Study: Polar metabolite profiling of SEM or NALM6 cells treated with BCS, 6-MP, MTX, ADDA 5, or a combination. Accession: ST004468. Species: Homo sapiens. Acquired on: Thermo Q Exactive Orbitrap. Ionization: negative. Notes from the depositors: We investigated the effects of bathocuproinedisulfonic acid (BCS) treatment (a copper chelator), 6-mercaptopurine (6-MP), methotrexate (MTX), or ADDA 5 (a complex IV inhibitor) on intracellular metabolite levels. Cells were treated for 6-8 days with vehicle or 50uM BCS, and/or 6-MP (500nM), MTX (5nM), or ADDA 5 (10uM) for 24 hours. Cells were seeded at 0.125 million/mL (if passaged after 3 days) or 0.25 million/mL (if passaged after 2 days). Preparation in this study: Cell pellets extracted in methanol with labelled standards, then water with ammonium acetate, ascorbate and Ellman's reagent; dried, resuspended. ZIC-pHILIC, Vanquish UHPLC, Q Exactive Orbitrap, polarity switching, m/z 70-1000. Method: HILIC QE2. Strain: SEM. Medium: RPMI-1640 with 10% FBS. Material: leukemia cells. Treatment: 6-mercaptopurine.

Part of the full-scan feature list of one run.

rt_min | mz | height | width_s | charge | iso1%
5.03 | 256.974 | 4.3e6 | 5 | - | -
5.03 | 226.009 | 3.9e6 | 7 | 1 | 27
5.03 | 394.758 | 3.8e6 | 4 | - | -
5.03 | 262.988 | 3.0e6 | 12 | - | -
5.05 | 138.021 | 3.6e7 | 103 | - | -
5.05 | 257.970 | 2.0e7 | 6 | - | -
5.05 | 201.993 | 1.2e7 | 6 | - | -
5.05 | 217.987 | 1.1e7 | 59 | - | -
5.05 | 228.979 | 9.0e6 | 6 | - | -
5.05 | 258.094 | 5.6e6 | 4 | - | -
5.05 | 151.982 | 5.5e6 | 6 | - | -
5.05 | 306.971 | 4.9e6 | 5 | - | -
5.05 | 201.002 | 4.2e6 | 43 | - | -
5.05 | 257.959 | 3.7e6 | 11 | - | -
5.05 | 257.955 | 3.0e6 | 4 | - | -
5.05 | 234.970 | 3.0e6 | 7 | - | -
5.05 | 258.011 | 2.9e6 | 5 | - | -
5.14 | 259.978 | 3.1e8 | 8 | 1 | 10
5.15 | 139.991 | 2.3e7 | 19 | - | -
5.15 | 233.982 | 2.0e7 | 10 | - | -
5.15 | 242.982 | 1.8e7 | 13 | - | -
5.15 | 304.978 | 7.0e6 | 13 | 1 | 22
5.15 | 138.003 | 6.4e6 | 7 | - | -
5.15 | 301.011 | 4.8e6 | 12 | - | -
5.15 | 226.009 | 4.3e6 | 9 | 1 | 18
5.15 | 182.010 | 3.9e6 | 7 | - | -
5.17 | 262.988 | 3.1e6 | 12 | 1 | 27
5.17 | 257.981 | 2.7e9 | 13 | - | -
5.17 | 394.965 | 2.0e9 | 12 | 1 | 17
5.17 | 306.985 | 8.7e8 | 9 | 1 | 13
5.17 | 229.987 | 2.6e8 | 13 | - | -
5.17 | 276.987 | 5.9e7 | 8 | - | -
5.17 | 260.992 | 4.4e7 | 13 | - | -
5.17 | 231.990 | 2.8e7 | 13 | - | -
5.17 | 200.018 | 2.3e7 | 38 | - | -
5.17 | 140.983 | 1.6e7 | 56 | - | -
5.17 | 87.885 | 1.0e7 | 6 | - | -
5.17 | 124.000 | 9.0e6 | 12 | - | -
5.17 | 426.937 | 8.6e6 | 7 | - | -
5.17 | 212.985 | 6.8e6 | 7 | - | -
5.17 | 213.982 | 6.8e6 | 6 | - | -
5.17 | 162.003 | 5.9e6 | 9 | - | -
5.17 | 278.983 | 5.6e6 | 7 | - | -
5.17 | 394.758 | 5.3e6 | 7 | - | -
5.17 | 189.993 | 4.9e6 | 7 | - | -
5.17 | 98.743 | 4.4e6 | 35 | - | -
5.17 | 205.975 | 3.4e6 | 6 | - | -
5.17 | 121.000 | 3.3e6 | 7 | - | -
5.19 | 245.972 | 1.2e7 | 5 | 1 | 9
5.19 | 277.944 | 9.8e6 | 3 | - | -
5.19 | 641.945 | 9.0e6 | 3 | 1 | 25
5.19 | 625.951 | 8.7e6 | 5 | - | -
5.19 | 364.991 | 6.7e6 | 3 | - | -
5.19 | 492.932 | 5.0e6 | 6 | - | -
5.19 | 275.972 | 5.0e6 | 13 | - | -
5.20 | 112.988 | 3.2e6 | 10 | - | -
5.22 | 790.941 | 3.2e8 | 9 | 1 | 33
5.22 | 110.992 | 6.4e7 | 10 | - | -
5.22 | 245.982 | 1.5e7 | 10 | - | -
5.22 | 277.990 | 7.0e6 | 19 | 1 | 7
5.22 | 306.967 | 6.2e6 | 20 | - | -
5.22 | 306.971 | 4.6e6 | 10 | - | -
5.22 | 188.985 | 3.8e6 | 7 | - | -
5.22 | 123.988 | 3.2e6 | 9 | - | -
5.27 | 641.945 | 7.3e6 | 5 | - | -
5.27 | 245.972 | 6.6e6 | 4 | - | -
5.27 | 261.213 | 3.2e6 | 4 | - | -
5.27 | 277.944 | 6.8e6 | 5 | - | -
5.29 | 260.988 | 3.0e7 | 3 | - | -
5.29 | 231.983 | 2.4e7 | 13 | - | -
5.29 | 227.005 | 1.7e7 | 13 | - | -
5.29 | 257.993 | 1.6e7 | 12 | - | -
5.29 | 351.979 | 1.1e7 | 16 | - | -
5.29 | 230.982 | 9.1e6 | 3 | - | -
5.29 | 153.994 | 7.5e6 | 9 | - | -
5.29 | 352.971 | 7.0e6 | 7 | - | -
5.29 | 257.868 | 6.1e6 | 3 | - | -
5.29 | 106.997 | 4.6e6 | 14 | - | -
5.34 | 394.987 | 1.1e7 | 10 | - | -
5.34 | 225.998 | 3.2e6 | 4 | - | -
5.37 | 276.988 | 4.6e7 | 2 | - | -
5.37 | 257.993 | 1.7e7 | 13 | - | -
5.37 | 87.885 | 6.9e6 | 10 | - | -
5.37 | 134.008 | 4.3e6 | 32 | - | -
5.37 | 258.004 | 4.3e6 | 19 | - | -
5.37 | 307.004 | 4.1e6 | 17 | - | -
5.37 | 234.970 | 3.0e6 | 13 | - | -
5.39 | 245.972 | 1.4e7 | 4 | - | -
5.39 | 277.944 | 1.2e7 | 5 | - | -
5.39 | 641.946 | 1.1e7 | 5 | - | -
5.39 | 625.951 | 8.7e6 | 4 | - | -
5.39 | 492.932 | 5.9e6 | 6 | - | -
5.39 | 364.992 | 5.1e6 | 6 | - | -
5.39 | 352.971 | 6.3e6 | 6 | - | -
5.42 | 138.987 | 3.5e8 | 32 | - | -
5.42 | 169.993 | 1.2e8 | 55 | 1 | 7
5.42 | 110.992 | 5.9e7 | 4 | - | -
5.42 | 122.992 | 4.8e7 | 49 | - | -
5.42 | 228.013 | 1.1e7 | 20 | - | -
5.42 | 196.980 | 1.1e7 | 25 | - | -
5.42 | 153.994 | 7.8e6 | 6 | - | -
5.42 | 154.986 | 7.7e6 | 30 | - | -
5.42 | 174.985 | 4.8e6 | 9 | - | -
5.42 | 106.997 | 4.8e6 | 9 | - | -
5.42 | 229.959 | 2.9e6 | 13 | - | -
5.43 | 350.975 | 7.2e7 | 7 | - | -
5.43 | 394.762 | 4.1e6 | 4 | - | -
5.46 | 395.008 | 3.0e6 | 22 | - | -
5.46 | 306.985 | 8.5e8 | 6 | 1 | 13
5.46 | 258.984 | 3.7e8 | 13 | - | -
5.46 | 790.941 | 3.6e8 | 6 | 1 | 33
5.46 | 395.968 | 3.2e8 | 7 | - | -
5.46 | 396.960 | 1.9e8 | 7 | 1 | 13
5.46 | 276.988 | 5.9e7 | 6 | - | -
5.46 | 273.976 | 5.4e7 | 13 | 1 | 13
5.46 | 303.975 | 4.6e7 | 7 | - | -
5.46 | 260.992 | 3.9e7 | 7 | 1 | 17
5.46 | 230.990 | 2.9e7 | 16 | - | -
5.46 | 232.974 | 2.5e7 | 16 | 1 | 8
5.46 | 261.981 | 2.5e7 | 7 | 1 | 9
5.46 | 257.967 | 1.9e7 | 13 | - | -
5.46 | 245.982 | 1.5e7 | 6 | - | -
5.46 | 257.970 | 1.4e7 | 6 | - | -
5.46 | 258.092 | 8.6e6 | 4 | - | -
5.46 | 228.979 | 8.2e6 | 10 | - | -
5.46 | 212.985 | 8.2e6 | 19 | - | -
5.46 | 244.974 | 6.8e6 | 16 | - | -
5.46 | 257.963 | 6.8e6 | 27 | - | -
5.46 | 395.175 | 5.4e6 | 7 | 1 | 18
5.46 | 257.869 | 5.0e6 | 3 | - | -
5.46 | 154.964 | 4.1e6 | 20 | - | -
5.46 | 214.988 | 3.9e6 | 36 | - | -
5.46 | 232.994 | 3.5e6 | 12 | - | -
5.54 | 245.972 | 7.2e6 | 7 | - | -
5.54 | 398.967 | 3.2e6 | 16 | - | -
5.55 | 395.169 | 4.8e6 | 4 | - | -
5.55 | 301.011 | 4.1e6 | 14 | - | -
5.55 | 394.756 | 4.1e6 | 5 | - | -
5.56 | 350.975 | 7.6e7 | 4 | 1 | 13
5.56 | 277.996 | 6.6e6 | 10 | - | -
5.56 | 106.997 | 5.5e6 | 4 | - | -
5.56 | 321.985 | 5.0e6 | 10 | - | -
5.58 | 153.994 | 7.1e6 | 6 | - | -
5.58 | 258.095 | 3.0e6 | 7 | - | -
5.61 | 276.987 | 4.7e7 | 4 | - | -
5.63 | 257.869 | 5.6e6 | 3 | - | -
5.63 | 189.993 | 5.5e6 | 19 | - | -
5.66 | 153.993 | 7.4e6 | 6 | - | -
5.68 | 394.966 | 1.6e9 | 3 | 1 | 17
5.68 | 350.976 | 5.5e7 | 5 | - | -
5.68 | 308.990 | 6.4e6 | 5 | - | -
5.68 | 257.874 | 5.2e6 | 4 | - | -
5.70 | 245.972 | 7.4e6 | 3 | - | -
5.70 | 228.979 | 6.9e6 | 4 | - | -
5.70 | 277.990 | 3.2e6 | 7 | - | -
5.75 | 350.975 | 7.3e7 | 9 | 1 | 14
5.75 | 394.758 | 3.2e6 | 5 | - | -
5.78 | 257.981 | 2.1e9 | 7 | - | -
5.78 | 139.991 | 2.1e7 | 9 | - | -
5.78 | 153.994 | 7.7e6 | 15 | - | -
5.78 | 106.997 | 5.7e6 | 12 | - | -
5.78 | 212.984 | 4.9e6 | 4 | - | -
5.78 | 201.993 | 4.4e6 | 7 | - | -
5.78 | 174.985 | 3.8e6 | 12 | - | -
5.78 | 229.959 | 3.0e6 | 13 | - | -
5.80 | 94.996 | 4.6e6 | 9 | - | -
5.83 | 196.980 | 1.0e7 | 12 | - | -
5.83 | 352.971 | 6.8e6 | 6 | - | -
5.85 | 277.944 | 1.0e7 | 5 | - | -
5.85 | 321.985 | 7.1e6 | 5 | - | -
5.85 | 245.972 | 5.5e6 | 4 | - | -
5.92 | 258.977 | 5.2e6 | 4 | - | -
5.92 | 261.995 | 3.5e6 | 7 | - | -
5.92 | 394.965 | 1.6e9 | 6 | 1 | 17
5.92 | 306.985 | 5.1e8 | 6 | 1 | 12
5.92 | 790.940 | 1.2e8 | 6 | 1 | 35
5.92 | 276.987 | 3.1e7 | 7 | 1 | 10
5.92 | 228.013 | 1.8e7 | 7 | 1 | 11
5.92 | 232.974 | 1.8e7 | 6 | - | -
5.92 | 261.981 | 1.6e7 | 6 | - | -
5.92 | 257.995 | 1.3e7 | 6 | - | -
5.92 | 233.982 | 1.2e7 | 6 | 1 | 11
5.92 | 227.005 | 1.1e7 | 6 | - | -
5.92 | 245.982 | 7.5e6 | 6 | 1 | 18
5.92 | 151.982 | 6.5e6 | 7 | - | -
5.92 | 87.885 | 5.7e6 | 4 | - | -
5.92 | 244.973 | 5.3e6 | 4 | - | -
5.92 | 230.982 | 4.8e6 | 6 | - | -
5.92 | 171.016 | 4.4e6 | 7 | - | -
5.92 | 162.003 | 4.1e6 | 7 | - | -
5.92 | 228.979 | 3.9e6 | 6 | - | -
5.92 | 189.993 | 3.3e6 | 6 | - | -
5.92 | 262.988 | 3.2e6 | 7 | - | -
5.92 | 226.009 | 3.1e6 | 4 | - | -
5.95 | 153.998 | 2.3e8 | 7 | 1 | 7
5.95 | 213.992 | 1.4e7 | 6 | - | -
5.95 | 139.991 | 1.4e7 | 6 | - | -
5.95 | 205.987 | 1.3e7 | 6 | - | -
5.95 | 124.995 | 7.3e6 | 7 | - | -
5.95 | 257.993 | 7.3e6 | 6 | - | -
5.95 | 124.000 | 6.4e6 | 7 | - | -
5.95 | 201.992 | 6.1e6 | 6 | - | -
5.95 | 135.987 | 4.3e6 | 6 | - | -
5.95 | 257.873 | 4.3e6 | 7 | 1 | 15
5.95 | 216.979 | 4.2e6 | 7 | - | -
5.95 | 204.979 | 3.9e6 | 6 | - | -
5.95 | 98.743 | 3.3e6 | 6 | - | -
5.95 | 258.094 | 3.1e6 | 2 | 1 | 27
5.95 | 586.993 | 3.0e6 | 6 | - | -
5.97 | 275.013 | 1.5e7 | 7 | 1 | 11
5.97 | 362.993 | 5.8e6 | 7 | - | -
5.97 | 269.039 | 3.3e6 | 7 | 1 | 21
5.97 | 138.003 | 2.1e7 | 7 | - | -
5.97 | 181.992 | 1.9e7 | 12 | 1 | 8
5.97 | 130.089 | 4.7e6 | 12 | - | -
5.97 | 259.969 | 3.0e6 | 7 | - | -
6.02 | 167.006 | 3.0e6 | 12 | 1 | 9
6.04 | 260.991 | 2.6e7 | 3 | - | -
6.04 | 228.013 | 1.1e7 | 4 | - | -
6.04 | 139.991 | 3.9e6 | 4 | - | -
6.04 | 232.974 | 3.9e6 | 3 | - | -
6.06 | 275.013 | 1.2e7 | 3 | - | -
6.07 | 129.021 | 1.2e7 | 6 | - | -
6.07 | 350.975 | 1.0e7 | 3 | - | -
6.07 | 191.021 | 7.5e6 | 13 | - | -
6.09 | 106.042 | 3.1e6 | 6 | - | -
6.14 | 306.985 | 1.0e8 | 3 | 1 | 13
6.14 | 276.987 | 8.5e6 | 10 | - | -
6.14 | 260.992 | 6.0e6 | 3 | - | -
6.22 | 138.987 | 1.6e7 | 6 | - | -
6.22 | 229.987 | 1.3e7 | 3 | 1 | 12
6.22 | 228.013 | 7.8e6 | 3 | - | -
6.22 | 273.976 | 3.0e6 | 6 | - | -
6.26 | 362.993 | 1.2e7 | 3 | 1 | 15
6.26 | 391.034 | 5.0e6 | 13 | 1 | 14
6.26 | 257.981 | 1.2e8 | 3 | 1 | 14
6.26 | 275.013 | 1.7e7 | 3 | 1 | 13
6.26 | 229.987 | 1.1e7 | 3 | 1 | 12
6.26 | 228.013 | 6.9e6 | 3 | 1 | 13
6.26 | 245.015 | 3.3e6 | 12 | 1 | 11
6.31 | 260.991 | 1.5e7 | 3 | 1 | 12
6.31 | 143.000 | 9.0e6 | 10 | - | -
6.31 | 229.987 | 6.1e6 | 4 | - | -
6.31 | 228.013 | 5.1e6 | 12 | - | -
6.34 | 129.021 | 1.8e7 | 4 | - | -
6.34 | 152.990 | 7.2e6 | 13 | 1 | 5
6.34 | 99.009 | 5.5e6 | 4 | - | -
6.34 | 169.993 | 4.6e6 | 13 | 1 | 6
6.34 | 350.975 | 3.2e6 | 10 | 1 | 12
6.39 | 233.031 | 3.9e6 | 10 | 1 | 8
6.41 | 394.965 | 4.8e8 | 4 | 1 | 17
6.41 | 306.985 | 9.4e7 | 3 | 1 | 13
6.41 | 275.013 | 3.5e7 | 4 | 1 | 13
6.41 | 362.993 | 2.7e7 | 4 | 1 | 15
6.41 | 391.034 | 1.0e7 | 4 | 1 | 12
6.41 | 276.987 | 6.8e6 | 4 | - | -
6.41 | 260.992 | 6.1e6 | 4 | 1 | 15
6.41 | 245.015 | 5.1e6 | 3 | - | -
6.41 | 586.993 | 4.6e6 | 4 | 1 | 20
6.41 | 409.043 | 4.2e6 | 4 | 1 | 11
6.41 | 555.021 | 4.1e6 | 4 | 1 | 23
6.41 | 143.000 | 6.5e6 | 7 | - | -
6.41 | 181.993 | 5.5e6 | 16 | - | -
6.41 | 138.003 | 5.2e6 | 6 | - | -
6.44 | 129.021 | 2.0e7 | 7 | 1 | 5
6.44 | 191.021 | 1.1e7 | 12 | - | -
6.44 | 99.009 | 5.5e6 | 7 | - | -
6.44 | 173.010 | 5.5e6 | 13 | - | -
6.44 | 111.010 | 5.5e6 | 12 | - | -
6.44 | 147.031 | 5.1e6 | 12 | - | -
6.44 | 112.989 | 4.4e6 | 12 | - | -
6.46 | 396.961 | 4.1e7 | 3 | - | -
6.46 | 362.993 | 2.7e7 | 3 | - | -
6.46 | 391.034 | 8.4e6 | 3 | 1 | 14
6.46 | 269.039 | 5.2e6 | 3 | 1 | 18
6.46 | 586.993 | 4.0e6 | 3 | 1 | 25
6.46 | 555.021 | 4.0e6 | 3 | 1 | 23
6.46 | 409.043 | 3.4e6 | 3 | - | -
6.55 | 258.985 | 4.0e6 | 13 | - | -
6.58 | 394.965 | 3.0e8 | 3 | 1 | 18
6.58 | 306.985 | 8.4e7 | 3 | 1 | 12
6.58 | 153.998 | 7.5e7 | 6 | 1 | 6
6.58 | 275.013 | 5.3e7 | 3 | 1 | 12
6.58 | 257.981 | 3.2e7 | 13 | - | -
6.58 | 362.993 | 2.3e7 | 5 | 1 | 15
6.58 | 138.003 | 1.3e7 | 6 | - | -
6.58 | 790.940 | 1.2e7 | 6 | 1 | 33
6.58 | 245.015 | 9.5e6 | 3 | 1 | 6
6.58 | 758.969 | 9.5e6 | 6 | 1 | 32
6.58 | 259.984 | 8.2e6 | 3 | - | -
6.58 | 391.033 | 7.3e6 | 3 | 1 | 14
6.58 | 276.987 | 7.0e6 | 3 | 1 | 8
6.58 | 269.039 | 6.3e6 | 3 | 1 | 14
6.58 | 260.993 | 4.7e6 | 3 | 1 | 13
6.58 | 335.017 | 3.6e6 | 3 | 1 | 13
6.58 | 124.000 | 3.0e6 | 6 | - | -
6.58 | 726.995 | 3.0e6 | 6 | 1 | 28
6.58 | 409.043 | 3.0e6 | 3 | - | -
6.61 | 138.021 | 4.0e6 | 15 | 1 | 8
6.65 | 228.013 | 5.2e6 | 12 | 1 | 13
6.66 | 129.021 | 8.1e6 | 6 | - | -
6.66 | 147.031 | 2.9e6 | 6 | - | -
6.78 | 394.965 | 1.2e8 | 3 | 1 | 17
6.78 | 275.013 | 2.6e7 | 3 | 1 | 13
6.78 | 306.985 | 2.1e7 | 4 | 1 | 12
6.78 | 362.993 | 2.0e7 | 3 | 1 | 15
6.78 | 269.039 | 3.7e6 | 3 | - | -
6.83 | 306.985 | 1.8e7 | 4 | 1 | 13
6.85 | 275.013 | 2.3e7 | 4 | 1 | 12
6.85 | 245.015 | 3.4e6 | 4 | - | -
6.86 | 153.998 | 2.0e7 | 6 | 1 | 6
6.86 | 129.021 | 6.4e6 | 9 | 1 | 6
6.86 | 191.021 | 4.6e6 | 9 | 1 | 7
7.00 | 275.013 | 3.3e7 | 3 | - | -
7.00 | 306.985 | 2.2e7 | 3 | 1 | 13
7.00 | 245.015 | 5.6e6 | 3 | 1 | 7
7.00 | 138.003 | 4.7e6 | 12 | 1 | 5
7.00 | 217.021 | 3.7e6 | 4 | 1 | 10
7.00 | 758.969 | 2.9e6 | 6 | 1 | 34
7.17 | 394.966 | 1.6e8 | 3 | 1 | 17
7.17 | 257.982 | 5.2e7 | 3 | 1 | 15
7.17 | 306.986 | 3.8e7 | 3 | 1 | 15
7.17 | 364.991 | 8.3e6 | 3 | 1 | 16
7.17 | 229.987 | 3.4e6 | 3 | 1 | 13
7.25 | 257.982 | 1.8e7 | 3 | 1 | 14
7.28 | 364.991 | 1.3e8 | 8 | 1 | 16
7.28 | 153.998 | 3.9e7 | 10 | 1 | 7
7.28 | 275.013 | 7.9e6 | 3 | - | -
7.28 | 159.012 | 6.9e6 | 7 | - | -
7.28 | 121.001 | 5.8e6 | 10 | - | -
7.28 | 363.038 | 5.1e6 | 3 | 1 | 12
7.28 | 247.027 | 4.3e6 | 3 | - | -
7.28 | 323.062 | 3.1e6 | 3 | 1 | 13
7.30 | 173.010 | 1.5e7 | 7 | 1 | 7
7.30 | 101.025 | 4.9e6 | 6 | - | -
7.33 | 165.998 | 3.2e6 | 9 | - | -
7.35 | 197.987 | 1.7e7 | 12 | 1 | 7
7.35 | 249.062 | 7.6e6 | 8 | 1 | 9
7.35 | 335.062 | 4.4e6 | 4 | 1 | 12
7.35 | 321.001 | 4.2e6 | 4 | - | -
7.35 | 141.021 | 3.4e6 | 6 | - | -
7.35 | 111.010 | 3.2e6 | 10 | - | -
7.35 | 304.068 | 2.9e6 | 4 | 1 | 11
7.40 | 274.000 | 5.3e6 | 7 | 1 | 10
7.40 | 383.047 | 3.2e6 | 3 | - | -
7.40 | 391.033 | 1.0e7 | 4 | 1 | 13
7.40 | 261.062 | 6.5e6 | 3 | - | -
7.40 | 431.095 | 3.1e6 | 7 | - | -
7.47 | 257.981 | 5.7e6 | 4 | - | -
7.49 | 394.965 | 2.1e7 | 6 | - | -
7.50 | 191.021 | 4.0e7 | 4 | 1 | 7
7.50 | 129.021 | 3.2e7 | 6 | 1 | 5
7.50 | 261.061 | 1.2e7 | 4 | 1 | 11
7.50 | 115.005 | 7.1e6 | 4 | - | -
7.50 | 383.047 | 6.7e6 | 4 | 1 | 12
7.50 | 147.031 | 3.0e6 | 9 | 1 | 5
7.55 | 106.042 | 3.7e6 | 6 | - | -
7.57 | 105.020 | 3.4e7 | 9 | 1 | 3
7.57 | 219.032 | 8.3e6 | 13 | - | -
7.57 | 305.032 | 3.9e6 | 3 | - | -
7.75 | 171.031 | 3.6e6 | 18 | 1 | 8
7.75 | 305.032 | 3.5e6 | 15 | 1 | 9
7.77 | 261.061 | 9.3e6 | 15 | 1 | 11
7.80 | 153.998 | 1.8e7 | 18 | 1 | 6
7.80 | 229.987 | 6.1e6 | 4 | 1 | 10
7.80 | 260.992 | 3.3e6 | 4 | 1 | 10
7.85 | 190.037 | 1.8e7 | 13 | 1 | 7
7.85 | 191.021 | 1.7e7 | 6 | 1 | 6
7.85 | 129.021 | 1.3e7 | 6 | - | -
7.87 | 257.981 | 1.1e8 | 3 | 1 | 14
7.87 | 138.987 | 1.8e7 | 6 | 1 | 7
7.87 | 197.987 | 1.5e7 | 21 | 1 | 7
7.87 | 152.990 | 1.4e7 | 6 | 1 | 5
7.87 | 169.993 | 1.1e7 | 6 | - | -
7.87 | 229.987 | 1.0e7 | 3 | 1 | 11
7.87 | 350.975 | 8.7e6 | 3 | 1 | 13
7.87 | 122.992 | 3.4e6 | 6 | - | -
7.87 | 110.992 | 3.3e6 | 6 | - | -
7.89 | 394.965 | 9.4e7 | 9 | 1 | 16
7.89 | 364.991 | 3.1e6 | 12 | - | -
7.89 | 307.989 | 2.9e6 | 9 | 1 | 7
7.89 | 323.062 | 3.1e6 | 3 | 1 | 13
7.94 | 130.016 | 2.5e7 | 9 | - | -
7.94 | 147.031 | 5.0e6 | 9 | - | -
7.97 | 306.985 | 2.9e7 | 3 | - | -
7.97 | 790.941 | 5.4e6 | 6 | 1 | 33
8.12 | 394.965 | 2.1e7 | 4 | 1 | 17
8.12 | 306.986 | 5.3e6 | 4 | 1 | 13
8.12 | 363.038 | 4.6e6 | 4 | 1 | 17
8.14 | 335.043 | 5.0e7 | 7 | 1 | 11
8.14 | 197.987 | 1.2e7 | 7 | 1 | 7
8.14 | 334.047 | 1.2e7 | 7 | - | -
8.14 | 153.998 | 6.4e6 | 6 | 1 | 5
8.14 | 307.048 | 6.4e6 | 8 | 1 | 10
8.14 | 365.993 | 6.3e6 | 7 | 1 | 15
8.17 | 130.016 | 2.2e7 | 6 | - | -
8.17 | 190.037 | 1.5e7 | 6 | 1 | 6
8.17 | 191.021 | 1.2e7 | 6 | - | -
8.17 | 129.021 | 9.4e6 | 6 | 1 | 6
8.17 | 164.029 | 6.3e6 | 6 | - | -
